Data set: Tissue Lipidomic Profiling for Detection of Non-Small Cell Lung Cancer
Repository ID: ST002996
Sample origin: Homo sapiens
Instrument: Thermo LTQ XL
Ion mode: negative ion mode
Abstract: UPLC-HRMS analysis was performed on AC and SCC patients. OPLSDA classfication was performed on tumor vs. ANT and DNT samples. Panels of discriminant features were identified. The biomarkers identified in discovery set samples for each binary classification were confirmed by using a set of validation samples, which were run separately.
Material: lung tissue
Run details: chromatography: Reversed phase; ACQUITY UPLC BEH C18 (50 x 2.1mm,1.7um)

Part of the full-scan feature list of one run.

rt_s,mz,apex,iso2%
748,220.0623,7.6e4,-
748,302.8197,5.5e4,-
748,180.0301,4.5e4,-
748,188.0093,4.4e4,-
748,144.9907,4.2e4,-
750,144.0556,3.0e5,-
750,158.9744,1.7e5,-
750,1070.6777,9.5e4,-
750,278.0393,9.1e4,-
750,751.5159,5.2e4,-
750,150.0662,5.2e4,-
750,199.0255,5.0e4,-
750,154.0135,4.5e4,-
750,138.0297,4.2e4,-
751,405.1083,4.6e5,-
751,117.0194,9.3e4,-
751,1179.7842,7.6e4,-
751,796.5484,7.2e4,-
752,195.0669,1.3e5,-
753,183.0668,1.3e5,-
753,151.0502,6.7e4,-
753,122.0428,5.8e4,-
753,247.8096,5.6e4,-
753,911.6453,5.4e4,-
753,262.0734,4.8e4,-
754,116.9272,5.5e4,-
754,117.0275,5.3e4,-
754,262.7689,5.1e4,-
754,259.0451,4.8e4,-
756,224.0572,6.6e4,-
756,136.9980,5.7e4,-
756,872.6851,5.7e4,-
756,864.5352,5.0e4,-
756,195.0501,4.6e4,-
756,701.5346,4.3e4,-
756,218.0465,4.2e4,-
757,469.0214,5.3e5,-
757,185.0461,2.3e5,-
757,117.0195,8.7e4,-
757,164.0343,5.9e4,-
757,870.6601,4.8e4,-
758,768.5980,4.9e4,-
758,216.0409,4.9e4,-
758,210.0666,4.7e4,-
758,150.0186,4.6e4,-
759,120.0554,1.7e5,-
759,1152.7646,1.4e5,-
759,197.0823,7.1e4,-
759,442.1207,5.4e4,-
759,200.0570,5.3e4,-
759,248.0288,5.2e4,-
759,233.0464,4.7e4,-
759,280.9830,4.3e4,-
759,260.7719,4.3e4,-
760,456.1055,5.7e5,-
760,107.0237,5.1e5,-
760,202.0615,7.0e4,-
760,758.5707,5.0e4,-
761,308.9843,9.3e4,-
761,317.0504,9.0e4,-
761,810.5293,6.2e4,-
761,171.0554,5.9e4,-
763,331.0663,6.6e4,-
763,250.0444,6.3e4,-
763,407.1691,4.9e4,-
763,290.0397,4.8e4,-
765,776.9604,3.0e5,-
765,114.9885,7.6e4,-
765,130.0497,5.7e4,-
765,146.0712,5.4e4,-
765,223.1335,4.5e4,-
765,112.9978,4.4e4,-
765,885.5522,4.4e4,-
766,457.1065,1.5e5,-
766,112.9806,1.2e5,-
766,174.0663,1.1e5,-
766,226.0729,4.6e4,-
766,169.0398,4.5e4,-
766,168.9885,4.4e4,-
767,135.0552,1.2e5,-
767,224.0460,4.3e4,-
768,199.0619,1.1e5,-
768,141.0446,6.8e4,-
768,294.0345,5.4e4,-
768,206.0713,4.3e4,-
770,117.0186,6.6e4,-
770,165.0296,5.1e4,-
770,177.0404,4.9e4,-
770,724.9111,4.5e4,-
771,178.0613,4.7e4,-
771,158.0461,4.4e4,-
772,181.0783,4.6e4,-
772,204.0297,4.5e4,-
773,219.0411,7.7e4,-
773,415.1096,6.1e4,-
774,235.9258,6.3e4,-
774,210.8834,5.5e4,-
774,212.0823,4.7e4,-
774,161.0710,4.3e4,-
775,117.0275,4.7e4,-
775,179.0453,4.4e4,-
775,219.0669,4.3e4,-
777,110.0234,7.0e4,-
777,993.6512,6.6e4,-
778,170.0714,1.0e5,-
778,297.0690,9.2e4,-
778,431.1409,7.3e4,-
778,427.1289,5.7e4,-
778,709.5443,5.1e4,-
778,909.6439,4.8e4,-
778,777.5318,4.4e4,-
779,875.6694,8.4e4,-
779,251.0573,4.9e4,-
779,988.6383,4.2e4,-
780,310.1316,6.5e4,-
780,857.7643,5.3e4,-
780,1183.8011,4.9e4,-
781,117.0195,7.6e4,-
781,156.0304,5.5e4,-
781,311.1156,5.5e4,-
781,234.0781,4.9e4,-
781,232.0624,4.6e4,-
782,195.0500,5.3e4,-
782,151.0390,4.8e4,-
784,281.1048,5.9e4,-
784,249.9779,4.6e4,-
785,198.0411,4.2e4,-
786,340.1298,1.8e5,-
786,235.0625,1.5e5,-
786,548.1498,5.3e4,-
787,265.0734,5.9e4,-
789,205.0513,6.7e4,-
789,139.0501,5.6e4,-
789,901.7039,4.3e4,-
791,112.9884,7.1e4,-
791,129.0446,4.8e4,-
791,221.0574,4.7e4,-
792,910.6418,7.6e4,-
792,185.0817,7.5e4,-
792,115.0288,5.9e4,-
792,210.0666,5.3e4,-
793,678.5882,7.0e4,-
793,169.0398,4.2e4,-
794,266.0880,2.3e5,-
794,720.4807,1.1e5,-
794,245.0578,4.8e4,-
795,641.5833,8.3e4,-
795,1018.7352,7.7e4,-
795,126.0184,5.7e4,-
795,164.0636,5.0e4,-
795,228.0802,4.7e4,-
795,230.0467,4.6e4,-
796,798.6562,1.6e5,-
796,677.5848,1.2e5,-
796,592.5677,1.1e5,-
796,204.0296,6.0e4,-
796,124.0391,5.7e4,-
798,771.6366,2.3e5,-
798,990.7112,1.5e5,-
798,835.6272,1.3e5,-
798,773.6164,8.1e4,-
798,764.6055,7.5e4,-
798,731.5782,7.2e4,-
798,269.2123,7.0e4,-
798,223.0276,6.2e4,-
798,911.6446,5.9e4,-
798,666.0603,5.7e4,-
798,863.6865,5.4e4,-
798,255.0719,4.3e4,-
799,729.6147,4.4e5,12
799,860.6400,3.2e5,21
799,870.6675,1.4e5,-
799,822.6361,1.2e5,-
799,735.6352,1.1e5,-
799,186.1127,7.7e4,-
799,143.0702,7.3e4,-
799,648.9145,6.1e4,-
799,381.2802,5.4e4,-
799,1153.7675,5.4e4,-
799,745.6105,4.5e4,-
800,883.6920,5.7e5,-
800,644.5981,4.2e5,14
800,776.9602,3.9e5,-
800,1016.7269,3.1e5,-
800,849.6517,1.8e5,-
800,657.5665,1.2e5,-
800,473.2827,1.1e5,-
800,694.6183,1.0e5,-
800,710.6045,7.9e4,-
800,1174.7806,7.5e4,-
800,115.0387,6.8e4,-
800,723.5190,6.5e4,-
800,726.6265,6.5e4,-
800,770.5718,5.4e4,-
800,689.5913,4.6e4,-
800,1170.7923,4.6e4,-
800,214.4207,4.3e4,-
801,797.6526,3.4e5,-
801,834.6230,2.5e5,-
801,900.6507,1.9e5,-
801,696.6154,1.1e5,-
801,703.6008,9.4e4,-
801,854.5923,7.5e4,-
801,154.0134,6.7e4,-
801,1039.7554,6.2e4,-
801,172.6524,5.9e4,-
801,906.6364,4.7e4,-
802,772.5123,4.0e5,-
802,804.5777,3.4e5,-
802,754.5766,2.4e5,31
802,734.6316,2.2e5,-
802,874.6666,2.2e5,-
802,746.4958,1.4e5,-
802,618.5831,1.4e5,-
802,843.6605,1.4e5,-
802,684.5802,1.1e5,-
802,829.6446,7.9e4,-
802,886.5543,6.7e4,-
802,823.6322,6.3e4,-
803,367.2642,1.7e5,-
803,769.6243,1.2e5,-
803,1173.7770,1.0e5,-
803,619.5862,9.6e4,-
803,1183.7996,8.8e4,-
803,991.7148,8.5e4,-
803,901.7019,7.4e4,-
804,778.5771,5.0e5,-
804,847.6482,3.2e5,-
804,848.6511,2.9e5,-
804,777.4619,2.4e5,-
804,790.5518,2.2e5,-
804,821.6315,1.7e5,-
804,1199.7940,1.2e5,-
804,792.6141,1.2e5,-
804,987.6342,8.5e4,-
804,738.5891,8.5e4,-
804,670.6002,8.4e4,-
804,748.5296,7.0e4,-
804,1154.7789,6.9e4,-
804,165.0400,6.1e4,-
804,855.5950,5.5e4,-
806,899.6482,3.4e5,-
806,780.5927,3.1e5,-
806,784.6101,1.4e5,-
806,423.3274,1.2e5,-
806,886.6555,1.0e5,-
806,817.6450,8.6e4,-
806,814.5608,7.7e4,-
806,145.0858,5.1e4,-
806,317.0503,4.7e4,-
806,973.6469,4.4e4,-
807,922.6602,5.1e5,19
807,716.6219,3.6e5,26
807,700.5296,3.6e5,-
807,716.5245,1.2e5,-
807,810.5288,1.2e5,-
807,746.5635,1.2e5,-
807,125.0231,6.4e4,-
807,802.5624,6.3e4,-
807,457.1072,5.5e4,-
807,532.1772,4.4e4,-
808,832.6097,4.4e5,-
808,844.6459,3.9e5,52
808,830.5921,3.3e5,-
808,766.5401,2.9e5,22
808,821.5277,1.4e5,-
808,807.6097,1.3e5,-
808,885.5512,1.1e5,-
808,742.5767,8.8e4,-
808,936.5810,8.1e4,-
808,774.5447,8.0e4,-
808,728.5317,7.2e4,-
808,749.5337,6.4e4,-
808,368.2678,6.0e4,-
808,1071.6818,5.1e4,-
808,149.0233,4.9e4,-
809,896.6436,4.3e5,-
809,816.5769,3.4e5,-
809,822.6026,2.0e5,-
809,843.5962,1.5e5,-
809,722.5139,1.4e5,-
809,752.5560,1.4e5,-
809,610.5416,1.3e5,-
809,609.5580,9.4e4,-
809,799.6647,8.9e4,-
809,910.5659,8.8e4,-
809,783.9688,8.8e4,-
809,1166.7799,8.6e4,-
809,733.6118,8.5e4,-
809,912.6728,5.5e4,-
809,139.0137,5.5e4,-
810,818.6289,3.2e5,51
810,129.0181,2.4e5,-
810,927.6768,1.8e5,-
810,775.5505,9.9e4,-
810,111.0074,9.5e4,-
810,325.0777,7.9e4,-
810,856.6086,7.6e4,-
811,637.5896,4.8e5,-
811,191.0190,4.7e5,-
811,705.5774,1.9e5,-
811,818.5891,1.0e5,-
811,776.5591,9.3e4,-
811,1178.7820,7.4e4,-
813,866.5898,1.4e5,-
813,824.6171,1.3e5,-
813,939.6805,9.7e4,-
813,940.6876,9.7e4,-
813,169.0146,8.1e4,-
813,630.5604,6.2e4,-
813,313.2386,5.9e4,-
813,185.0347,5.6e4,-
813,863.5670,5.1e4,-
814,708.5718,2.0e5,-
814,806.5951,1.6e5,-
814,459.0598,1.4e5,-
814,901.6607,1.1e5,-
814,657.5802,1.1e5,-
814,774.5268,7.5e4,-
814,898.6502,7.2e4,-
814,770.5706,6.1e4,-
814,699.4979,5.1e4,-
814,458.4218,4.9e4,-
814,1086.6717,4.6e4,-
814,208.0622,4.3e4,-
815,842.5925,3.0e5,-
815,742.5425,2.5e5,-
815,700.6027,2.1e5,-
815,702.6033,1.3e5,-
815,726.5454,1.1e5,-
815,838.5607,7.9e4,-
815,792.5376,7.8e4,-
815,903.7185,7.7e4,-
815,868.6060,6.6e4,-
815,791.5554,5.8e4,-
815,834.5303,5.4e4,-
815,840.5742,4.8e4,-
816,727.6215,3.0e5,-
816,701.6060,1.6e5,-
816,803.6291,1.1e5,-
816,697.6012,7.2e4,-
816,790.5964,6.7e4,-
816,229.0250,6.6e4,-
816,777.5640,6.1e4,-
816,1188.7972,5.4e4,-
817,913.6644,3.4e5,21
817,752.6019,1.9e5,-
817,684.6165,1.8e5,-
817,642.5605,1.7e5,-
817,786.5295,1.4e5,-
817,835.6472,1.0e5,66
817,724.9107,7.2e4,-
817,201.0410,5.9e4,-
817,694.5935,5.8e4,-
818,704.6215,4.4e5,17
818,669.5796,3.5e5,-
818,922.6979,2.1e5,-
818,785.6538,1.4e5,-
818,223.0278,9.8e4,-
818,1070.6770,8.1e4,-
818,239.0585,6.9e4,-
818,600.5002,6.7e4,-
818,901.7033,6.3e4,-
818,134.0460,4.8e4,-
818,191.0454,4.6e4,-
819,820.6432,1.2e5,-
821,695.5953,5.4e5,-
821,145.0510,1.7e5,-
821,776.6029,1.2e5,-
821,812.5448,1.1e5,-
821,896.6797,7.9e4,-
821,1092.6622,6.3e4,-
821,175.0614,5.7e4,-
822,668.5764,3.6e5,-
822,875.6879,3.0e5,-
822,290.0689,2.1e5,-
822,760.5124,1.8e5,-
822,701.5354,1.1e5,-
822,222.0415,7.3e4,-
822,165.0399,7.1e4,-
822,548.1500,6.5e4,-
822,671.5788,6.1e4,-
822,212.0460,5.9e4,-
823,293.1758,4.6e5,-
823,219.0454,3.6e5,-
823,278.0930,1.4e5,-
823,236.1050,1.2e5,-
823,134.8934,1.2e5,-
823,316.7391,1.0e5,-
823,725.6057,8.6e4,-
823,221.1541,7.3e4,-
823,147.0300,7.2e4,-
823,164.0455,7.0e4,-
823,189.0409,6.6e4,-
823,383.3533,6.2e4,-
823,280.0926,6.1e4,-
823,154.0135,5.2e4,-
823,369.1208,5.1e4,-
823,114.9885,5.0e4,-
823,265.0733,4.8e4,-
